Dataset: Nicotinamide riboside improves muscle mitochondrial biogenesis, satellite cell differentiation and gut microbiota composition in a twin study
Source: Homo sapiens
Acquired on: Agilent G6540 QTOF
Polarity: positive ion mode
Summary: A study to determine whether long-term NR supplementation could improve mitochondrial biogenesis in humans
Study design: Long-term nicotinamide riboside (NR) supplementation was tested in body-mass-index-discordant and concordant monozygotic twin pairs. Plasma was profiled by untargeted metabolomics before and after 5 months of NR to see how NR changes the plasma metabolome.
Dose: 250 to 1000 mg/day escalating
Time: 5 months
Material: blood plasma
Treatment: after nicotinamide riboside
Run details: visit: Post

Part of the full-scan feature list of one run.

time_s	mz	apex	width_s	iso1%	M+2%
381	309.986	6.5e2	6	-	-
381	223.153	5.6e2	4	-	-
381	90.935	5.1e2	5	-	-
381	213.196	5.1e2	9	-	-
381	272.232	5.1e2	20	-	-
382	707.491	4.9e2	27	-	-
382	381.339	4.2e2	11	-	-
382	157.132	4.0e2	4	-	-
383	190.119	1.5e3	3	-	-
383	104.071	1.3e3	10	-	-
383	483.408	7.6e2	14	-	-
383	171.147	4.6e2	5	-	-
383	142.097	4.5e2	15	-	-
383	188.176	2.3e3	5	-	-
383	226.160	8.6e2	10	-	-
383	199.127	6.8e2	7	-	-
383	493.085	6.2e2	5	-	-
384	333.300	5.3e2	20	-	-
384	208.133	9.2e2	12	-	-
384	155.079	3.8e2	5	-	-
385	500.043	8.6e2	2	-	-
385	114.065	6.5e2	2	-	-
385	1081.990	6.3e2	2	-	-
386	87.055	2.2e3	3	-	-
386	824.073	1.9e3	3	35	-
386	478.063	1.9e3	4	-	-
386	823.066	7.5e2	3	-	-
386	116.034	4.6e2	2	-	-
386	150.110	4.6e2	3	-	-
386	184.074	4.4e2	3	-	-
386	1080.996	4.0e2	3	-	-
386	1383.032	2.2e3	7	113	76
386	584.473	7.3e2	7	-	-
386	331.055	4.9e2	8	-	-
386	1233.018	4.9e2	5	-	-
386	813.090	3.9e2	4	-	-
387	1036.030	2.4e3	6	-	-
387	1436.955	2.0e3	7	134	97
387	302.020	1.1e3	6	-	-
387	1405.017	1.1e3	9	136	-
387	150.076	1.0e3	3	-	-
387	1382.033	9.5e2	7	-	-
387	336.322	8.9e2	10	-	-
387	1064.993	6.6e2	6	75	-
387	1222.027	4.8e2	6	-	-
387	1076.984	4.8e2	13	-	-
387	1410.004	4.6e2	3	95	-
387	137.070	4.2e2	6	-	-
387	358.092	4.2e2	13	-	-
387	132.066	1.6e3	4	-	-
387	1092.955	1.4e3	6	38	-
387	1091.950	1.0e3	7	-	-
387	1435.960	1.0e3	7	-	-
387	875.518	4.6e2	6	-	-
387	1048.518	4.3e2	5	94	-
387	746.947	4.1e2	3	-	-
387	1422.999	4.1e2	7	85	-
388	345.022	2.0e3	9	-	-
388	114.055	8.8e2	12	-	-
388	303.028	5.6e2	5	-	-
388	1420.988	5.0e2	4	-	-
388	675.675	5.0e2	23	-	-
388	247.093	4.7e2	3	-	-
388	1060.514	4.0e2	7	-	-
389	1035.026	1.0e3	7	-	-
389	1041.037	1.0e3	6	34	-
389	1434.961	6.6e2	5	-	-
389	1090.952	6.0e2	6	-	-
389	226.181	5.9e2	8	-	-
389	1404.022	5.5e2	11	-	-
389	703.520	5.0e2	4	71	-
389	887.508	4.5e2	6	-	-
389	639.108	4.3e2	8	-	-
389	231.099	1.4e3	3	-	-
389	690.024	1.4e3	7	-	-
389	1407.023	1.2e3	9	51	-
389	695.030	1.2e3	7	28	-
389	716.012	9.6e2	10	-	-
389	212.145	7.9e2	15	-	-
389	303.026	7.5e2	7	-	-
389	876.016	6.6e2	6	-	-
389	439.382	6.5e2	24	-	-
389	311.124	6.0e2	4	-	-
389	243.288	6.0e2	21	-	-
389	201.086	5.6e2	3	-	-
389	1381.032	4.8e2	6	-	-
389	1459.945	4.7e2	10	-	-
389	1057.010	4.7e2	9	-	-
389	1064.487	4.5e2	5	-	-
389	1089.951	4.4e2	6	-	-
389	311.315	4.3e2	7	-	-
389	383.988	4.2e2	4	-	-
389	702.525	4.1e2	7	-	-
390	1059.007	1.7e3	9	-	-
390	1421.989	5.3e2	8	-	-
390	145.075	4.9e2	9	-	-
390	689.014	4.5e2	8	-	-
390	344.014	1.1e3	13	-	-
390	713.002	9.3e2	13	-	-
390	232.014	6.4e2	6	-	-
390	789.987	5.9e2	12	-	-
390	1428.003	5.2e2	12	-	-
390	785.959	4.8e2	6	-	-
390	273.042	4.5e2	4	-	-
390	385.350	4.2e2	9	-	-
391	787.952	9.6e2	13	-	-
391	199.130	7.7e2	12	-	-
391	1058.014	7.1e2	10	-	-
391	786.953	6.7e2	15	-	-
391	730.977	6.4e2	17	-	-
391	516.098	4.8e2	6	-	-
391	242.221	4.5e2	5	-	-
392	487.949	1.1e3	20	-	-
392	364.341	9.1e2	43	-	-
392	809.933	5.1e2	12	-	-
392	565.566	4.6e2	35	-	-
392	372.345	4.2e2	6	-	-
392	1082.998	6.3e2	12	51	-
392	239.147	5.7e2	4	-	-
392	1080.985	4.7e2	9	-	-
392	717.008	4.2e2	7	-	-
392	1429.003	4.1e2	12	-	-
392	112.039	4.0e2	17	-	-
393	521.106	2.1e3	3	-	-
393	867.116	1.6e3	3	-	-
393	868.123	1.4e3	4	-	-
393	890.103	9.9e2	3	-	-
393	116.070	8.7e2	6	-	-
393	227.175	8.2e2	16	-	-
393	889.097	7.9e2	3	-	-
393	543.086	7.5e2	2	-	-
393	115.086	6.6e2	4	-	-
393	566.074	4.9e2	2	-	-
394	544.095	1.7e3	3	-	-
394	113.071	1.6e3	3	-	-
394	198.086	1.5e3	2	-	-
394	227.172	6.5e2	17	-	-
394	133.097	3.9e2	3	-	-
394	70.065	1.2e3	3	-	-
394	469.392	4.6e2	15	-	-
394	217.155	4.5e2	2	-	-
394	123.055	3.9e2	13	-	-
394	384.976	3.9e2	7	-	-
395	164.091	2.1e3	2	-	-
395	537.536	1.1e3	12	-	-
395	736.989	9.6e2	12	27	-
395	735.981	8.5e2	12	-	-
395	367.002	4.4e2	13	-	-
395	226.177	4.4e2	11	-	-
395	239.147	4.2e2	17	-	-
395	295.105	4.1e2	4	-	-
395	317.058	4.0e2	6	-	-
395	453.398	3.9e2	10	-	-
396	394.165	7.9e2	29	-	-
396	381.986	7.2e2	7	-	-
396	468.091	5.5e2	16	-	-
396	467.086	4.7e2	4	-	-
397	378.326	5.4e2	3	-	-
397	389.974	5.3e2	20	-	-
397	195.148	4.5e2	5	-	-
397	237.233	5.7e2	46	-	-
397	488.947	5.4e2	7	-	-
397	541.448	4.2e2	10	-	-
397	734.977	3.8e2	10	-	-
398	157.061	6.7e2	15	-	-
398	382.994	5.9e2	8	-	-
398	103.050	5.0e2	5	-	-
398	370.001	8.5e2	14	-	-
398	165.111	4.7e2	3	-	-
398	428.383	4.1e2	12	-	-
399	367.992	2.3e3	18	-	-
399	664.455	7.4e2	18	-	-
399	225.132	5.9e2	12	-	-
399	226.183	4.5e2	6	-	-
400	322.284	6.3e2	7	-	-
400	409.372	5.6e2	4	-	-
400	1092.972	4.8e2	12	-	-
400	421.997	4.3e2	5	-	-
400	390.981	8.3e2	13	-	-
400	395.997	6.6e2	18	-	-
400	428.336	6.0e2	24	-	-
400	745.956	4.7e2	5	-	-
400	365.105	4.3e2	12	-	-
400	198.159	4.3e2	3	-	-
401	398.977	6.9e2	15	-	-
401	272.231	4.7e2	10	-	-
401	424.976	4.2e2	6	-	-
401	746.962	9.5e2	13	49	64
401	1070.984	6.5e2	7	76	48
401	199.131	6.2e2	10	-	-
401	142.097	5.3e2	12	-	-
401	768.942	4.4e2	12	-	-
401	750.961	4.1e2	11	-	-
402	317.054	4.1e2	15	-	-
403	419.997	1.4e3	20	-	-
403	740.997	5.5e2	16	-	-
403	312.325	4.5e2	20	-	-
403	391.341	4.3e2	34	-	-
403	420.957	4.3e2	5	-	-
403	725.983	6.1e2	15	-	-
403	184.144	4.6e2	8	-	-
404	261.120	9.7e2	4	-	-
404	728.982	5.6e2	11	-	-
404	584.067	5.3e2	4	-	-
405	189.087	1.7e3	2	-	-
405	563.091	1.6e3	4	-	-
405	562.083	1.4e3	3	-	-
405	585.072	1.1e3	4	-	-
405	455.140	1.1e3	2	-	-
405	595.046	9.9e2	4	-	-
405	219.092	6.8e2	3	-	-
405	726.982	5.4e2	17	-	-
405	255.036	4.7e2	2	-	-
405	597.047	4.5e2	2	-	-
405	513.418	4.3e2	31	-	-
405	599.050	3.8e2	4	-	-
405	229.198	7.8e2	4	-	-
405	617.026	6.9e2	2	-	-
406	724.980	9.6e2	13	-	-
406	476.949	4.5e2	6	-	-
406	316.321	5.2e2	20	-	-
406	285.297	4.1e2	10	-	-
406	165.111	3.9e2	7	-	-
407	130.159	2.1e3	78	-	-
407	203.101	9.0e2	4	-	-
407	242.222	5.4e2	4	-	-
407	358.366	3.8e2	10	-	-
408	276.196	7.7e2	23	-	-
408	423.999	6.0e2	11	-	-
408	195.185	5.0e2	10	-	-
408	571.456	4.3e2	16	-	-
408	628.497	4.8e2	8	-	-
409	421.000	7.5e2	16	-	-
409	409.372	4.2e2	10	-	-
409	226.179	6.0e2	11	-	-
409	266.223	5.1e2	24	-	-
409	146.081	4.8e2	25	-	-
411	219.097	1.2e3	2	-	-
411	422.000	7.7e2	16	-	-
411	243.206	6.4e2	4	-	-
411	312.361	5.4e2	29	-	-
411	453.396	5.0e2	15	-	-
411	111.055	7.4e2	7	-	-
411	223.989	6.3e2	18	-	-
411	600.467	5.7e2	12	-	-
411	571.464	5.0e2	4	-	-
411	384.404	4.6e2	9	-	-
411	497.424	4.3e2	22	-	-
412	114.065	5.1e2	10	-	-
412	150.113	4.1e2	10	-	-
412	205.082	8.9e2	9	-	-
412	336.317	7.2e2	12	-	-
412	490.948	5.2e2	9	-	-
412	211.087	5.1e2	7	-	-
412	90.935	4.4e2	12	-	-
412	747.958	4.2e2	2	-	-
412	187.072	4.0e2	3	-	-
413	357.250	6.8e2	4	-	-
413	470.965	3.9e2	5	-	-
414	485.992	7.0e2	6	-	-
414	483.407	6.0e2	29	-	-
414	103.050	4.3e2	9	-	-
414	420.958	4.1e2	6	-	-
414	222.113	9.2e2	68	-	-
414	210.159	5.7e2	4	-	-
414	165.111	4.0e2	9	-	-
414	469.965	4.0e2	6	-	-
415	340.351	5.1e2	23	-	-
415	227.177	4.7e2	6	-	-
416	123.085	1.2e3	6	-	-
416	145.076	7.9e2	12	-	-
416	468.966	7.3e2	7	-	-
416	125.985	5.8e2	12	-	-
416	584.475	5.7e2	10	-	-
416	377.327	5.5e2	9	-	-
416	208.134	6.0e2	26	-	-
416	114.055	4.8e2	9	-	-
416	348.016	4.5e2	10	-	-
416	139.050	4.4e2	10	-	-
417	143.118	6.8e2	37	-	-
417	203.064	6.0e2	18	-	-
418	312.326	5.7e2	7	-	-
418	256.003	4.8e2	5	-	-
418	556.023	4.7e2	2	-	-
419	524.069	8.0e2	4	-	-
419	501.079	5.0e2	4	-	-
419	536.041	5.0e2	3	-	-
419	229.196	4.5e2	4	-	-
419	245.973	4.1e2	5	-	-
419	502.086	1.1e3	4	-	-
419	380.337	8.4e2	24	-	-
419	534.040	8.2e2	6	-	-
419	373.068	7.8e2	3	-	-
419	387.047	6.3e2	3	-	-
419	83.060	6.0e2	4	-	-
419	689.108	6.0e2	2	-	-
419	239.149	5.6e2	17	-	-
419	276.198	5.3e2	5	-	-
420	365.064	7.9e2	4	-	-
420	279.160	4.5e2	25	-	-
420	370.116	4.0e2	2	-	-
420	200.041	1.2e3	4	-	-
420	130.086	1.0e3	3	-	-
420	111.055	6.1e2	7	-	-
420	527.434	5.5e2	27	-	-
420	211.084	5.4e2	6	-	-
422	394.166	7.0e2	13	-	-
422	322.285	6.4e2	15	-	-
422	272.233	4.4e2	11	-	-
423	428.334	6.1e2	5	-	-
423	229.199	5.4e2	6	-	-
423	571.466	4.8e2	4	-	-
423	439.382	7.4e2	19	-	-
423	227.177	6.7e2	8	-	-
424	390.983	4.5e2	6	-	-
424	111.091	4.0e2	10	-	-
425	195.147	6.2e2	4	-	-
425	282.279	4.9e2	5	-	-
425	312.362	4.8e2	38	-	-
425	266.222	4.0e2	10	-	-
426	141.959	7.9e2	6	-	-
426	428.380	5.1e2	5	-	-
426	157.133	4.4e2	7	-	-
427	435.322	8.7e2	20	-	-
427	90.935	5.5e2	14	-	-
427	167.014	5.4e2	7	-	-
427	413.264	5.2e2	6	-	-
427	184.986	1.1e3	9	-	-
427	483.410	8.6e2	12	-	-
427	142.097	6.1e2	7	-	-
427	205.154	4.8e2	2	-	-
427	210.160	4.0e2	3	-	-
428	112.039	4.1e2	10	-	-
428	182.985	1.1e3	4	-	-
428	212.143	6.8e2	14	-	-
428	521.126	6.7e2	2	-	-
428	229.197	4.5e2	8	-	-
428	125.070	4.5e2	4	-	-
428	453.397	4.5e2	12	-	-
428	571.463	3.8e2	7	-	-
429	116.071	1.5e3	3	-	-
429	349.231	1.3e3	2	-	-
429	130.097	8.1e2	2	-	-
430	145.985	5.9e2	5	-	-
430	111.055	4.1e2	28	-	-
430	124.039	3.9e2	10	-	-
431	378.327	4.0e2	5	-	-
431	664.454	5.2e2	5	-	-
431	242.220	3.9e2	3	-	-
432	225.131	6.6e2	9	-	-
433	226.181	4.4e2	4	-	-
433	272.233	6.2e2	13	-	-
433	675.674	4.2e2	6	-	-
434	133.075	4.0e2	4	-	-
434	139.050	7.3e2	4	-	-
434	311.314	4.9e2	7	-	-
434	165.110	3.9e2	13	-	-
435	145.986	6.8e2	4	-	-
435	358.368	5.6e2	20	-	-
436	226.161	6.4e2	6	-	-
436	157.170	5.7e2	16	-	-
436	348.018	4.1e2	13	-	-
436	413.262	3.9e2	4	-	-
436	147.075	5.4e2	9	-	-
436	469.395	4.7e2	6	-	-
437	428.384	6.4e2	28	-	-
437	114.055	3.9e2	6	-	-
437	178.120	3.8e2	4	-	-
438	493.124	7.6e2	4	-	-
438	377.325	5.6e2	8	-	-
438	707.490	5.0e2	21	-	-
438	191.077	5.0e2	3	-	-
438	416.147	4.8e2	10	-	-
438	84.080	1.7e3	3	-	-
438	129.102	1.1e3	4	-	-
438	169.095	6.7e2	3	-	-
438	195.185	5.5e2	10	-	-
438	492.114	5.3e2	4	-	-
438	114.092	5.1e2	4	-	-
438	162.125	4.2e2	4	-	-
438	644.494	3.9e2	21	-	-
439	515.105	5.7e2	3	-	-
439	193.144	5.2e2	9	-	-
439	322.286	5.2e2	13	-	-
439	162.112	4.4e2	4	-	-
439	166.123	4.1e2	13	-	-
440	513.421	4.5e2	3	-	-
440	367.992	4.4e2	7	-	-
441	70.065	7.6e2	5	-	-
441	90.935	4.3e2	29	-	-
441	152.118	5.9e2	18	-	-
441	145.076	4.8e2	18	-	-
444	311.313	3.9e2	18	-	-
444	210.158	5.5e2	4	-	-
445	384.401	4.0e2	27	-	-
445	316.322	4.1e2	6	-	-
445	225.135	4.0e2	5	-	-
446	368.998	6.4e2	15	-	-
447	158.964	5.0e2	9	-	-
447	282.279	4.4e2	16	-	-
